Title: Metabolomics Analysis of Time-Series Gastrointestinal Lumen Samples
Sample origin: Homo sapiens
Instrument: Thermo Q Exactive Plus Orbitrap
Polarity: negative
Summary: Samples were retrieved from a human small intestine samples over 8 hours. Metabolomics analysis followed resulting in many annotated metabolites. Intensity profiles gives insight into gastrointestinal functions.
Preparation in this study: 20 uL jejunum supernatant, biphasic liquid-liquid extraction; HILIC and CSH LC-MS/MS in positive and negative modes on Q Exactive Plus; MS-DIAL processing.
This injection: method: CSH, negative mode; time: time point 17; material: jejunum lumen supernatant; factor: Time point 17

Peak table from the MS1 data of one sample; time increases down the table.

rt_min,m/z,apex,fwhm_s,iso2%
0.64,418.9111,1.0e5,8,-
0.64,294.9403,8.2e4,3,-
0.64,310.9007,2.8e5,51,-
0.64,476.2301,1.9e5,2,-
0.64,304.2091,9.0e4,4,-
0.64,158.8692,7.5e4,6,-
0.65,292.8900,3.0e5,51,-
0.65,323.2213,1.9e5,3,-
0.65,329.2107,1.1e5,2,-
0.66,137.0257,2.0e5,7,-
0.66,183.1374,1.8e5,2,-
0.66,143.9765,1.1e5,7,-
0.67,551.3024,5.5e5,2,-
0.67,481.2972,4.7e5,3,-
0.67,207.1375,1.6e5,2,-
0.67,413.2557,1.0e5,4,-
0.67,370.8668,9.9e4,3,-
0.68,395.2419,7.8e5,2,-
0.68,431.2184,7.8e5,2,25
0.68,434.8594,1.2e5,6,-
0.69,260.9155,1.1e5,2,-
0.70,279.1622,2.8e5,2,-
0.70,339.2160,2.6e5,2,-
0.70,194.9044,1.3e5,3,-
0.70,309.1727,6.6e5,2,-
0.70,524.3028,3.4e5,2,-
0.70,116.9267,1.8e5,15,-
0.70,297.9962,9.8e4,8,-
0.70,323.1669,8.6e4,3,-
0.71,142.9772,5.3e5,49,-
0.71,329.2106,3.8e5,2,-
0.71,212.0514,1.8e5,12,-
0.71,414.8854,1.7e5,9,-
0.71,212.0989,1.3e5,7,-
0.71,445.2196,8.6e4,2,-
0.72,485.1319,3.2e5,3,-
0.72,393.1699,2.3e5,3,-
0.72,225.1844,1.5e5,2,-
0.72,148.1114,1.2e5,3,-
0.72,238.9101,1.1e5,4,-
0.73,537.3225,1.3e5,3,-
0.73,336.9080,1.0e5,4,-
0.73,316.9221,9.9e4,5,-
0.75,197.1532,7.8e5,3,-
0.75,229.1796,3.4e5,2,-
0.75,139.0053,2.1e5,6,-
0.75,213.0886,1.5e5,10,-
0.75,287.9101,1.2e5,5,-
0.75,415.3048,1.1e5,5,-
0.76,185.1531,8.9e5,2,-
0.76,319.2262,3.3e5,1,-
0.76,335.2215,2.8e5,1,-
0.76,212.0956,2.0e5,14,-
0.76,135.0342,1.7e5,5,-
0.76,237.8698,1.3e5,2,-
0.76,644.4168,1.2e5,1,-
0.76,227.2003,1.2e5,2,-
0.76,368.2451,1.8e5,4,-
0.76,213.1349,1.3e5,4,-
0.77,139.0383,2.4e5,3,-
0.77,377.2709,1.6e5,4,-
0.77,202.9858,1.4e5,4,-
0.78,137.0257,2.5e5,7,-
0.79,201.0240,1.1e5,5,-
0.80,352.9273,1.2e5,1,-
0.80,434.9303,1.0e5,5,-
0.80,292.9445,2.2e5,32,-
0.81,137.0257,2.6e5,2,-
0.81,197.0470,1.0e5,4,-
0.81,418.9113,9.0e4,9,-
0.82,116.9707,2.2e5,15,-
0.82,474.8518,9.7e4,11,-
0.82,269.2476,8.3e4,9,-
0.82,174.9604,8.3e4,2,-
0.83,212.9258,2.6e5,6,-
0.83,211.2262,1.7e5,2,-
0.84,254.9596,2.5e5,47,-
0.84,140.9814,1.4e5,3,-
0.84,121.0277,8.5e4,5,-
0.84,212.0211,3.2e5,3,-
0.84,213.1322,1.2e5,4,-
0.86,212.0141,8.9e5,4,-
0.86,123.9003,2.1e5,26,-
0.86,265.1465,9.9e4,2,-
0.86,358.9444,8.9e4,7,-
0.87,600.3285,1.7e5,4,-
0.87,235.9520,8.9e4,8,-
0.88,126.9995,2.4e5,9,-
0.88,242.8716,8.2e4,9,-
0.88,271.2267,1.6e5,6,-
0.88,204.9400,1.4e5,6,-
0.88,246.9797,1.3e5,5,-
0.89,445.2198,8.9e4,4,-
0.90,137.0258,3.4e5,8,-
0.90,130.0393,8.2e4,2,-
0.91,114.9345,2.3e5,25,-
0.91,314.9263,3.3e5,31,-
0.91,200.9483,2.1e5,42,-
0.91,396.9289,1.9e5,14,-
0.92,526.3127,4.2e5,5,-
